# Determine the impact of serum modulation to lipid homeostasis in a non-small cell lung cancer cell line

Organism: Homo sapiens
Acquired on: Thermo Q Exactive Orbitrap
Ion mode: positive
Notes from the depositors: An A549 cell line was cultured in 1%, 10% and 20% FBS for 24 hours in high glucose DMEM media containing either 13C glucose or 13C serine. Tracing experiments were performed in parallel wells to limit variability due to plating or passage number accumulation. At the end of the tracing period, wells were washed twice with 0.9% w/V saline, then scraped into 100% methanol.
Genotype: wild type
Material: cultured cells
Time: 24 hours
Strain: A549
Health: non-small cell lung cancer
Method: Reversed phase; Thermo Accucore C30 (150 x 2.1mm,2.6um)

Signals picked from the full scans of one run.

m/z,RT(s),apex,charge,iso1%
654.657,1287,2.0e5,1,44
660.678,1287,1.3e5,1,57
632.633,1287,1.2e5,-,-
672.626,1287,1.2e5,1,49
658.671,1287,1.1e5,1,55
817.714,1287,9.7e4,-,-
670.711,1287,8.2e4,-,-
676.640,1287,8.1e4,-,-
668.705,1287,7.1e4,-,-
680.654,1287,6.7e4,-,-
311.146,1287,6.2e4,-,-
664.691,1288,1.8e5,1,37
606.600,1288,8.2e4,-,-
646.680,1288,6.1e4,-,-
684.665,1288,6.0e4,-,-
662.684,1288,1.6e5,1,67
657.668,1288,7.9e4,-,-
638.653,1288,7.3e4,-,-
578.437,1288,6.7e4,-,-
496.348,1288,6.5e4,-,-
505.508,1288,6.1e4,-,-
549.522,1289,7.8e4,-,-
390.110,1289,7.1e4,-,-
349.205,1289,6.0e4,-,-
605.597,1289,1.8e5,-,-
820.848,1289,1.7e5,1,71
587.310,1289,9.0e4,-,-
321.314,1289,7.7e4,-,-
892.540,1289,6.3e4,-,-
366.372,1289,6.2e4,-,-
597.222,1290,6.7e4,-,-
998.286,1290,7.8e4,-,-
1137.319,1292,1.9e5,2,213
760.647,1292,1.2e5,-,-
450.233,1292,1.1e5,-,-
702.593,1293,2.6e5,1,37
737.572,1293,2.0e5,1,45
757.648,1293,9.1e4,-,-
804.488,1293,8.8e4,-,-
366.285,1293,6.6e4,-,-
